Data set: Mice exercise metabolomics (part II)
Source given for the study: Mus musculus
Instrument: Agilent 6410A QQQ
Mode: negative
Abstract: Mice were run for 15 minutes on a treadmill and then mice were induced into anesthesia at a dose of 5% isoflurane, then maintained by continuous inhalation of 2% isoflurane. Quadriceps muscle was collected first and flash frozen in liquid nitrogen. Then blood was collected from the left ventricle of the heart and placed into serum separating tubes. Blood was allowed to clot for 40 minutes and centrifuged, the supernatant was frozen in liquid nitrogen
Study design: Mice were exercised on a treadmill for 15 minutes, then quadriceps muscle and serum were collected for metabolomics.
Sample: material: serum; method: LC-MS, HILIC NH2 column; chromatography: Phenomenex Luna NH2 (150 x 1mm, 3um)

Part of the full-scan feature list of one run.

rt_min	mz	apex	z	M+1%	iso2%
17.78	175.048	7.1e3	-	-	-
17.80	197.811	3.1e3	-	-	-
17.81	258.927	3.8e3	-	-	-
17.85	286.915	1.6e4	-	-	-
17.85	255.237	3.9e3	-	-	-
17.86	208.940	1.7e4	-	-	-
17.86	210.936	8.2e3	1	11	-
17.86	233.930	3.8e3	-	-	-
17.86	292.895	3.0e3	-	-	-
17.91	258.923	4.1e3	-	-	-
17.95	232.928	2.4e4	-	-	-
17.96	172.959	1.1e4	1	12	-
17.96	210.933	7.5e3	-	-	-
18.00	336.902	4.0e3	-	-	-
18.01	207.071	4.3e3	-	-	-
18.03	208.936	1.8e4	-	-	-
18.03	287.912	2.7e3	-	-	-
18.08	208.940	1.7e4	-	-	-
18.08	195.815	2.5e3	-	-	-
18.10	234.925	3.9e3	-	-	-
18.10	364.892	3.0e3	-	-	-
18.11	207.073	4.9e3	-	-	-
18.11	255.236	4.0e3	-	-	-
18.16	312.910	3.8e3	-	-	-
18.25	288.912	7.0e3	-	-	-
18.26	287.913	2.8e3	-	-	-
18.30	208.937	1.7e4	-	-	-
18.35	172.960	1.1e4	-	-	-
18.35	258.923	4.4e3	-	-	-
18.35	292.893	2.7e3	1	25	-
18.38	233.926	4.1e3	-	-	-
18.40	154.950	6.0e3	-	-	-
18.41	275.019	8.3e3	-	-	-
18.45	247.044	3.4e3	-	-	-
18.46	966.001	8.9e3	-	-	-
18.48	980.016	8.3e4	1	23	5
18.48	955.972	3.4e4	1	22	36
18.48	978.978	1.3e4	-	-	-
18.48	805.986	1.3e4	-	-	-
18.48	996.011	5.1e3	-	-	-
18.48	119.036	4.9e3	-	-	-
18.48	982.996	3.5e3	-	-	-
18.60	978.978	7.0e3	-	-	-
18.61	129.023	4.3e3	-	-	-
18.61	207.072	4.1e3	-	-	-
18.63	191.024	1.5e5	1	7	1
18.63	742.070	2.0e4	1	27	8
18.63	294.997	1.5e4	1	14	-
18.63	372.974	1.1e4	1	19	12
18.63	111.013	4.2e3	-	-	-
18.63	155.000	3.9e3	-	-	-
18.63	294.000	3.1e3	-	-	-
18.63	371.979	2.7e3	-	-	-
18.65	173.012	1.7e4	1	8	-
18.65	620.022	6.3e3	1	19	7
18.65	117.022	3.8e3	-	-	-
18.65	155.003	3.6e3	-	-	-
18.65	764.052	2.7e3	1	27	-
18.65	147.034	2.5e3	-	-	-
18.66	172.961	9.3e3	-	-	-
18.66	154.952	5.3e3	-	-	-
18.70	175.049	8.2e3	1	14	-
18.70	487.285	2.5e3	-	-	-
18.71	255.236	3.6e3	-	-	-
18.73	197.045	9.4e4	-	-	-
18.73	301.018	2.7e4	1	9	7
18.73	377.998	8.7e3	-	-	-
18.73	417.101	6.5e3	1	16	-
18.73	456.970	4.2e3	1	17	19
18.73	431.118	3.3e3	1	18	-
18.75	378.995	3.2e4	1	16	11
18.75	116.031	1.2e4	-	-	-
18.75	300.020	6.8e3	-	-	-
18.75	196.042	2.7e3	-	-	-
18.80	247.045	2.9e3	-	-	-
18.83	184.991	3.8e3	-	-	-
18.88	196.978	3.5e3	-	-	-
18.95	197.809	3.0e3	-	-	-
18.96	184.987	7.8e3	-	-	-
18.98	184.992	9.6e3	-	-	-
19.03	233.927	4.4e3	-	-	-
19.06	197.811	2.9e3	-	-	-
19.16	364.891	3.0e3	-	-	-
19.20	288.913	7.3e3	-	-	-
19.21	286.915	1.5e4	-	-	-
19.30	167.982	9.4e3	-	-	-
19.30	323.935	7.0e3	-	-	-
19.30	166.978	6.1e3	-	-	-
19.30	78.963	5.4e3	-	-	-
19.30	322.933	3.8e3	-	-	-
19.30	245.959	3.5e3	-	-	-
19.30	401.912	3.3e3	1	29	-
19.30	156.942	2.5e3	-	-	-
19.35	234.925	3.9e3	-	-	-
19.38	207.073	4.8e3	-	-	-
19.50	195.814	2.4e3	-	-	-
19.51	426.024	1.7e4	1	14	3
19.61	232.925	2.2e4	-	-	-
19.61	292.894	3.3e3	-	-	-
19.63	154.951	6.7e3	-	-	-
19.65	210.935	7.7e3	-	-	-
19.68	232.928	2.4e4	-	-	-
19.70	208.938	1.7e4	-	-	-
19.70	287.914	2.8e3	-	-	-
19.73	247.044	3.2e3	-	-	-
19.81	247.047	3.0e3	-	-	-
19.83	258.925	5.5e3	1	23	-
19.83	396.868	2.4e3	-	-	-
19.91	208.937	1.7e4	-	-	-
19.91	172.961	1.3e4	-	-	-
19.93	232.927	2.4e4	-	-	-
19.93	233.927	3.8e3	-	-	-
19.95	210.934	7.9e3	-	-	-
20.00	234.923	3.2e3	1	17	-
20.00	310.904	2.5e3	-	-	-
20.03	338.993	4.7e3	-	-	-
20.05	345.011	7.5e3	-	-	-
20.10	247.043	3.1e3	-	-	-
20.13	336.901	5.4e3	-	-	-
20.18	234.926	3.3e3	1	16	-
20.20	154.950	7.0e3	-	-	-
20.20	136.939	2.4e3	-	-	-
20.21	330.921	2.4e3	-	-	-
20.28	830.102	2.6e3	1	29	-
20.30	403.559	8.7e3	2	32	-
20.31	808.120	2.4e4	1	32	12
20.31	442.019	1.1e4	-	-	-
20.43	207.072	4.6e3	-	-	-
20.46	258.923	5.6e3	-	-	-
20.46	312.910	4.2e3	-	-	-
20.50	980.016	7.3e4	1	21	5
20.50	955.972	2.9e4	-	-	-
20.50	957.970	9.8e3	-	-	-
20.50	966.001	8.2e3	-	-	-
20.50	996.011	4.6e3	-	-	-
20.50	982.997	3.0e3	-	-	-
20.51	978.981	1.1e4	-	-	-
20.51	805.987	8.7e3	-	-	-
20.68	233.928	3.6e3	-	-	-
20.68	255.238	3.1e3	-	-	-
20.70	210.937	6.8e3	-	-	-
20.73	232.927	2.3e4	-	-	-
20.73	172.961	1.4e4	-	-	-
20.75	208.940	1.5e4	-	-	-
20.75	154.952	7.4e3	-	-	-
20.76	288.914	6.4e3	1	17	13
20.76	312.912	4.2e3	-	-	-
20.81	330.921	2.5e3	-	-	-
20.83	232.928	2.3e4	-	-	-
20.83	210.933	6.5e3	-	-	-
20.85	336.901	5.9e3	-	-	-
20.86	172.959	1.4e4	-	-	-
20.86	258.923	6.3e3	1	22	-
20.88	234.923	3.3e3	-	-	-
20.88	255.233	2.9e3	-	-	-
21.00	286.915	1.4e4	1	16	-
21.03	210.934	6.8e3	1	12	-
21.05	233.927	3.5e3	-	-	-
21.10	247.044	3.2e3	-	-	-
21.13	258.926	6.5e3	-	-	-
21.20	310.905	2.4e3	-	-	-
21.21	172.961	1.5e4	-	-	-
21.21	233.927	4.0e3	-	-	-
21.23	208.937	1.6e4	-	-	-
21.23	154.950	7.7e3	1	14	12
21.30	255.234	3.1e3	1	29	-
21.31	234.925	3.4e3	-	-	-
21.40	310.902	2.4e3	-	-	-
21.43	288.915	6.2e3	-	-	-
21.46	172.963	1.4e4	-	-	-
21.56	234.927	3.1e3	-	-	-
21.60	330.921	2.7e3	-	-	-
21.63	207.072	4.7e3	-	-	-
21.68	330.925	2.6e3	1	31	-
21.75	210.936	6.6e3	-	-	-
21.78	505.992	7.6e3	1	17	-
21.81	233.930	3.4e3	-	-	-
21.85	255.237	3.3e3	-	-	-
21.86	207.075	4.5e3	-	-	-
21.90	233.928	3.5e3	-	-	-
21.96	247.043	3.2e3	-	-	-
22.03	247.045	2.9e3	-	-	-
22.11	210.937	5.9e3	-	-	-
22.15	364.892	3.0e3	-	-	-
22.21	210.935	5.7e3	-	-	-
22.21	136.940	3.4e3	-	-	-
22.23	336.901	6.8e3	1	33	-
22.25	233.928	3.8e3	-	-	-
22.25	287.915	2.4e3	-	-	-
22.46	154.950	1.0e4	-	-	-
22.60	207.072	5.4e3	-	-	-
22.61	521.985	5.7e3	1	10	-
22.70	234.930	3.5e3	-	-	-
22.75	292.895	3.5e3	-	-	-
22.76	232.929	2.1e4	-	-	-
22.78	136.942	3.3e3	-	-	-
22.81	234.927	3.5e3	-	-	-
22.91	312.911	5.0e3	-	-	-
22.96	210.935	6.0e3	-	-	-
22.96	247.047	3.2e3	-	-	-
